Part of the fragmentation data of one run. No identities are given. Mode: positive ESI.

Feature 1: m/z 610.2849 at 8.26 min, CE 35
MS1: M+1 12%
174.1533	23
195.0717	166
236.1493	77
365.2295	119
366.2678	42
368.2134	104
369.2725	27
397.2859	986
398.3624	257
413.3224	25
434.2360	24
436.2114	140
437.2756	32
448.1968	999
449.2317	234
577.2607	252
578.3011	83
591.3666	22
592.2650	27

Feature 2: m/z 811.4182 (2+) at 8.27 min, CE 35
308.2369	25
665.7676	54
666.5396	94
680.0761	487
680.9951	94
722.5823	130
723.3962	27
727.6312	52
728.5246	24
736.6024	999
737.4941	173
787.8256	81
788.5494	121
793.2417	67
794.0425	38
801.6465	63
994.4593	41
1065.4783	70
1066.5183	35
1164.5663	162
1165.5862	92
1166.5757	27
1221.5806	53
1222.6145	44

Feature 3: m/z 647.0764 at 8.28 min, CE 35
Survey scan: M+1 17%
421.0397	130
437.1995	70
438.9888	999
455.0106	593
512.9278	24
530.5300	28
589.3707	43
629.2533	22

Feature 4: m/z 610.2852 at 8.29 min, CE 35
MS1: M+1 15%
195.1705	143
224.1613	28
236.1596	77
336.1636	22
365.2309	131
366.3115	53
368.2010	109
397.1971	915
398.2171	261
413.3578	20
434.3198	32
436.2222	138
437.2085	40
448.1805	999
449.1964	226
577.3057	226
578.3074	82
592.2513	29

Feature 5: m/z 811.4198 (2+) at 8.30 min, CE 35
308.1937	21
456.1833	22
666.0356	108
667.0594	31
680.0914	459
681.0773	104
722.6389	137
723.5986	28
727.6387	55
736.5804	999
737.4770	193
787.8813	123
788.7055	97
792.8002	35
793.5013	90
801.7079	61
994.5034	41
1065.5176	81
1066.4628	44
1164.4932	140
1165.5502	129
1166.6125	35
1221.5992	64
1222.6281	42
1223.6083	20

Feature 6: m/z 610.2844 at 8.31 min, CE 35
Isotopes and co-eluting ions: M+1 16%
174.1583	22
195.1891	128
224.2492	24
236.1436	75
336.2853	21
348.3345	24
365.1950	120
366.2845	54
368.1880	100
397.2337	999
398.3485	272
434.1817	33
436.0922	139
437.2548	26
448.1559	977
449.2263	255
577.3064	220
578.3105	78
591.1019	22
592.2410	31

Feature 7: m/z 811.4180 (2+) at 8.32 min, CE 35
308.1457	25
666.0793	150
666.9605	26
680.1314	517
681.0467	72
722.6663	129
727.8881	63
736.5732	999
737.4695	158
788.1369	179
789.0966	40
793.1594	78
794.1081	41
801.7697	60
994.4559	34
995.3907	21
1065.5095	66
1066.4949	45
1164.5219	171
1165.5662	96
1166.6287	28
1221.5782	62
1222.5616	44
1223.6243	23

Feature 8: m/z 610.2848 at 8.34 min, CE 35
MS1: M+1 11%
174.1266	25
192.1344	25
195.0956	144
224.2005	20
236.0747	73
365.2545	101
366.2578	45
368.2290	108
397.2682	999
398.3060	225
436.1425	133
437.3122	23
448.2329	959
449.2237	220
577.2776	225
578.2516	74
592.2989	31

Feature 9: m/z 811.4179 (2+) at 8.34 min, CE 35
308.2968	23
538.3988	23
666.0821	112
666.9345	49
679.7635	248
680.5394	298
681.5111	26
722.6257	111
723.5120	41
727.6557	42
728.5513	22
736.5960	999
737.5114	193
788.1118	177
788.9739	44
793.4235	100
801.7144	83
994.4542	32
995.4360	22
1065.5331	59
1066.5762	47
1164.5225	154
1165.4878	90
1166.5164	40
1221.5647	71
1222.5886	53
1223.6927	20

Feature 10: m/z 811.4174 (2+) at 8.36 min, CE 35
308.2664	28
456.1766	22
665.8795	79
666.6170	76
680.0877	441
680.9810	104
722.7016	110
727.7444	54
736.6215	999
737.4936	219
787.9081	105
788.5932	118
793.1877	70
794.0731	48
801.8528	89
994.5060	45
995.5113	26
1065.5110	74
1066.5234	39
1164.5502	168
1165.5581	100
1166.5920	35
1221.5524	69
1222.5759	40

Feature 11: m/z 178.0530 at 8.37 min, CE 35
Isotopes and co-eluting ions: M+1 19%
73.0967	28
88.0295	999
143.1155	32

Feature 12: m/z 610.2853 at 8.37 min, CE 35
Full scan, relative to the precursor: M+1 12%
174.1738	22
195.1065	139
224.1358	23
236.1752	61
365.2580	104
366.2299	38
368.1723	117
369.2752	20
397.2406	935
398.3199	216
434.2466	24
436.2034	131
437.1660	30
448.1881	999
449.2146	189
577.3120	240
578.3505	70
591.2495	22
592.1947	33

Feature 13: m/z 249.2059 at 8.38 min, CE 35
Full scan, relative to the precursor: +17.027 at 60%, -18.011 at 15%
101.0757	68
115.0817	321
117.0618	132
173.0739	999
174.9708	68
193.0941	24
203.0548	45
205.0053	91
220.9003	21
231.1137	187

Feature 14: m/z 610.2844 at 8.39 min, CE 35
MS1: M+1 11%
174.1529	21
195.0816	151
224.1968	27
236.1568	72
348.0786	32
365.2728	91
366.2233	53
368.1797	122
369.2548	32
397.2170	970
398.3276	304
434.2117	26
436.1756	128
437.1911	35
448.2131	999
449.2170	265
577.2271	196
578.3069	97
592.3436	32

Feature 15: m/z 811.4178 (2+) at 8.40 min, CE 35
308.2183	31
456.2369	22
666.0566	116
666.9252	20
680.0867	467
681.0926	75
722.3508	70
723.2037	60
727.6655	25
736.5649	999
737.4896	180
788.1312	182
788.9604	34
793.2920	73
794.1424	37
801.7875	42
994.4913	45
1065.4723	76
1066.5562	37
1164.4707	165
1165.5071	95
1166.6057	31
1221.5658	68
1222.5493	47

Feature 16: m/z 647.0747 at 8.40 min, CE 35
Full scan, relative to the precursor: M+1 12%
393.0715	28
402.6924	30
420.8481	172
434.3247	72
437.2400	67
438.8973	999
455.0142	548
509.7831	62
536.7652	25
583.4952	20
588.8742	40
614.1497	29
621.1345	30
628.7137	123
631.1735	44

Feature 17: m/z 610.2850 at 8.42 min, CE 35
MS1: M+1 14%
174.1052	26
195.1183	150
236.1443	72
365.2310	109
366.2027	42
368.2225	112
369.3294	22
397.2590	986
398.3313	226
434.2081	24
436.1926	138
437.2986	31
448.2077	999
449.2157	233
577.2545	206
578.2316	87
591.3852	22
592.3520	27

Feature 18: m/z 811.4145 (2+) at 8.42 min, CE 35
308.2502	46
421.1893	20
439.1768	21
456.2355	35
555.3730	21
626.4456	21
665.7784	93
666.5756	107
671.0807	25
679.8512	415
680.5610	383
681.4321	35
722.6650	205
723.5301	58
728.0920	75
736.3266	799
737.0488	999
788.1453	249
789.1251	51
792.8918	38
793.6644	126
794.5172	24
801.7628	94
994.5022	65
995.5062	26
1065.4583	135
1066.5052	62
1067.5122	35
1164.5353	268
1165.5137	185
1166.5515	57
1221.5116	90
1222.5828	74
1223.7490	29
1359.7072	21

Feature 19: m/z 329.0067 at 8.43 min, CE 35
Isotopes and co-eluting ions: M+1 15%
103.0845	43
121.1189	76
129.0839	54
174.9898	50
176.9066	152
181.0986	187
187.1072	244
191.0383	67
211.0160	52
212.9576	136
217.0784	116
219.1707	69
230.2332	39
231.0758	71
235.0268	106
236.2068	61
239.0825	367
249.0488	46
250.8801	369
253.0057	999
255.3196	108
256.7157	75
259.2579	40
264.8141	62
267.0772	250
269.0455	262
283.1117	601
285.2183	461
286.1771	141
288.0459	729
299.0944	73
301.1912	81
305.8623	164
309.1293	60
310.8269	995
320.1449	107

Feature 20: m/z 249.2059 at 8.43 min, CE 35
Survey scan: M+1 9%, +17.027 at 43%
101.0993	135
115.0280	499
117.0087	145
159.0692	41
173.1935	999
174.9833	143
181.0966	21
187.0416	173
193.1989	73
202.9717	163
205.1710	181
206.1561	36
207.0718	27
213.1670	57
221.1277	53
223.1415	38
228.1731	31
230.9433	423
232.0031	47

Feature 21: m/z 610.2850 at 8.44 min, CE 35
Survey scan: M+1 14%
174.2110	31
194.9944	138
224.1675	27
236.2096	70
348.1975	26
365.2649	104
366.3046	52
368.1548	134
369.1911	31
397.2416	938
398.3378	326
436.1095	143
437.2091	32
448.2349	999
449.2407	287
577.2734	220
578.3085	85
591.3303	23
592.3017	40

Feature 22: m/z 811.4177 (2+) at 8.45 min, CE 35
308.2043	45
421.2795	20
439.2076	26
456.2553	33
538.3276	26
555.2659	32
666.0426	204
666.9728	43
671.1227	27
679.8317	469
680.5512	546
722.6436	225
723.6340	32
727.3526	22
728.0663	69
736.3234	939
737.1092	999
788.1454	274
789.0793	80
792.9507	51
793.6830	124
794.5872	21
801.7245	79
994.4600	66
995.4039	34
1065.4664	129
1066.4912	74
1164.5211	300
1165.5325	165
1166.5620	55
1221.5969	110
1222.6132	76
1223.5850	29

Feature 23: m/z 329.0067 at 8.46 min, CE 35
98.9946	86
123.1188	61
153.1371	53
156.1606	50
175.1442	187
181.0698	45
185.0537	62
187.2265	76
193.1331	78
223.2143	65
231.0643	88
233.2222	53
239.1482	50
240.9059	157
245.2615	75
247.3002	60
250.9536	412
252.9487	724
257.1436	53
263.2141	51
265.1317	53
266.9886	853
268.9494	363
271.2675	59
273.2248	121
281.0873	88
283.2027	574
285.0528	255
286.0087	357
288.0317	999
292.8406	171
299.1951	183
305.9515	173
310.1188	55
311.0173	967
312.0936	100

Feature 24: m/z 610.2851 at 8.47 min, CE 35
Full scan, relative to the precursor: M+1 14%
174.0884	29
195.0721	150
224.2245	28
236.2157	69
336.0889	24
348.2672	21
365.2783	116
366.3553	37
368.1985	109
369.2599	20
380.2833	22
397.2484	999
398.2607	247
413.3464	20
434.2676	33
436.1683	146
437.2969	30
448.2329	983
449.2181	214
577.2850	236
578.3855	92
591.3339	28
592.2546	27

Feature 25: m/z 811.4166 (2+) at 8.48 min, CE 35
308.1426	23
538.2470	22
665.8719	78
666.5748	64
680.1268	497
681.0812	72
722.7188	127
723.6346	23
728.0544	46
736.6177	999
737.5432	137
788.1329	194
789.1505	35
793.1779	81
793.9080	29
801.6960	51
994.4348	38
995.4705	21
1065.4994	76
1066.4927	43
1164.4893	152
1165.5343	105
1166.6069	27
1221.5996	78
1222.5989	46

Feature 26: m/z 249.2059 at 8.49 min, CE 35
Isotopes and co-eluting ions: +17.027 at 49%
86.0983	22
101.1068	53
114.9945	285
117.1357	130
173.0468	999
174.9677	63
205.0930	24
231.0528	126

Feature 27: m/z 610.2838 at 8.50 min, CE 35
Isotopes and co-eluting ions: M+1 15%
174.1444	30
195.0669	149
224.1651	31
236.1587	83
336.2674	22
365.2594	116
366.2172	31
368.1469	105
369.2416	24
397.2155	960
398.3217	266
413.2568	21
434.2135	33
436.1263	150
437.2260	30
448.2211	999
449.3084	253
577.2250	225
578.2952	74
592.3160	30

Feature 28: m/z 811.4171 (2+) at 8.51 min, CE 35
308.2588	26
665.8210	77
666.5034	76
680.0689	487
680.9940	88
722.3832	63
723.1472	82
727.7107	24
736.5857	999
737.5676	141
788.1413	157
788.9150	39
793.3315	76
794.0944	34
801.7261	74
994.4116	33
1065.5024	64
1066.5868	34
1164.5220	145
1165.5339	106
1166.6101	30
1221.5579	73
1222.6664	60

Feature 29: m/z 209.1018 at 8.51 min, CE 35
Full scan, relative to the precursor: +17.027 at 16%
123.1315	33
134.8221	27
139.0362	73
149.1541	35
150.0231	35
151.0149	46
152.9078	162
163.1451	130
164.1848	40
165.0650	68
167.1486	90
168.1635	40
177.1815	129
181.1675	157
185.9905	102
191.1341	556
192.1161	64
193.0014	999
195.1704	47

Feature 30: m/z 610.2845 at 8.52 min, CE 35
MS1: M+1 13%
174.0909	35
195.0889	150
224.2041	24
236.1511	58
336.0562	24
365.2803	120
366.2384	46
368.1294	67
369.2730	38
397.2188	933
398.2499	220
413.3436	25
434.2362	29
436.1718	130
437.2449	28
448.2114	999
449.2963	283
577.2740	198
578.3771	84
591.4576	24
592.3094	35

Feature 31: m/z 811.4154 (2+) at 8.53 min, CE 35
308.2283	42
439.1040	27
456.2242	27
555.2985	22
609.3844	21
666.0896	208
667.0374	44
679.8278	366
680.5225	457
681.4278	40
722.6094	162
723.4807	44
727.7409	73
728.5633	34
736.3203	865
737.0668	999
780.2940	23
788.1082	251
789.1277	98
792.8149	49
793.6502	111
794.4617	23
801.7192	83
802.5881	20
994.3990	61
995.4753	39
1065.3965	98
1066.4666	63
1164.5173	260
1165.5200	153
1166.5524	53
1221.5472	103
1222.6111	57
1223.6013	29

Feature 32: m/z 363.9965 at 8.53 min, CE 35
152.1602	259
195.0717	31
212.1504	54
217.0800	339
226.2517	29
229.9160	128
230.9609	39
241.1482	29
248.2509	30
248.9814	44
256.0774	52
258.0875	169
271.0229	57
271.8496	29
274.0359	586
275.8058	45
278.9965	51
296.9861	150
299.9893	35
302.1200	219
304.1486	109
306.9787	30
308.9788	62
315.9211	73
318.0484	246
319.1162	100
319.8582	398
322.8963	115
326.9612	43
334.3098	38
335.1470	46
336.1194	47
346.0281	999
346.9695	48
351.8772	62
355.0377	60

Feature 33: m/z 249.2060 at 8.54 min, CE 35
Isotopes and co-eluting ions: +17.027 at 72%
101.0611	67
114.9668	288
117.1217	136
173.1115	999
175.0643	79
187.0991	35
203.0357	35
205.1289	31
221.0463	29
230.9945	191

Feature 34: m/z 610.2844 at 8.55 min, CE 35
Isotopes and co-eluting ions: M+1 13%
174.1935	20
195.0714	142
224.1511	27
236.1168	78
365.2491	117
366.1985	46
368.1480	109
397.2631	994
398.2507	215
434.2300	22
436.1449	148
437.2155	33
448.2040	999
449.2167	229
577.2657	258
578.3071	75
591.4771	34
592.2782	26

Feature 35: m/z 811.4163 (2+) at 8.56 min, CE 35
308.2485	25
456.2966	26
666.1152	119
666.9648	26
679.8982	320
680.5633	258
722.5892	134
723.4783	25
727.7225	38
736.5977	999
737.4681	194
788.1408	173
789.0060	39
793.2064	84
794.0842	45
801.7412	51
994.4594	42
1065.4788	72
1066.5468	45
1164.5240	175
1165.5831	92
1166.5497	35
1221.5232	61
1222.5854	39
1223.5647	20

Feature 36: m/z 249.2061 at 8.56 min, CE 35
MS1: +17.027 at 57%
100.9545	48
114.9722	317
117.0333	123
133.0708	31
159.0357	28
173.0490	999
175.0701	76
187.0150	39
203.0581	56
205.0405	64
213.0532	22
230.9695	224

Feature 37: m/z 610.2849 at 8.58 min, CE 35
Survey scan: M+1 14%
174.1668	24
192.2408	21
195.1014	144
224.1510	24
236.2460	71
336.1754	23
348.2361	24
365.2288	97
366.2478	52
368.1871	124
369.2740	22
397.2786	999
398.2915	239
413.2685	21
434.2335	31
436.1748	147
437.2720	23
448.1858	979
449.2180	237
577.2656	247
578.2805	78
591.2800	25
592.2300	32

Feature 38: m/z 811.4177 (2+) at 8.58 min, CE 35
308.3006	29
439.1901	22
666.0912	112
667.0386	36
679.7979	249
680.5408	295
681.5022	40
722.6843	132
723.6067	30
727.6838	40
728.5499	22
736.5845	999
737.5413	150
788.1662	167
789.1255	39
793.2039	72
793.9349	50
801.6165	56
994.5827	29
1065.5312	62
1066.5293	33
1164.5134	155
1165.5389	112
1166.7126	35
1221.6328	72
1222.6575	40

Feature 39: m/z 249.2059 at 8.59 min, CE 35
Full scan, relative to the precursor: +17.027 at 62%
100.9837	70
115.0027	384
116.9977	132
172.9636	999
174.9500	84
203.0302	43
205.0723	44
221.0872	24
231.2009	110

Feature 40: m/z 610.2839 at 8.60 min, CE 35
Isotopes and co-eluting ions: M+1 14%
174.1374	24
195.1418	120
196.0520	20
236.1554	80
337.2616	26
365.2163	105
366.2945	67
368.2192	125
369.2343	26
380.2440	25
397.2433	999
398.3465	285
434.2108	31
436.0625	136
437.1554	45
448.1884	964
449.2153	286
577.2964	218
578.3489	116
591.2305	23
592.3377	25

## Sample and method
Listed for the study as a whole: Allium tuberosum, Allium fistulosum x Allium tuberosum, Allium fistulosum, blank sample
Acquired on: LTQ-FT (Thermo Fisher Scientific)
Run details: cultivar: Nakamidori; organism: Allium fistulosum x Allium tuberosum; tissue: leaf
Title: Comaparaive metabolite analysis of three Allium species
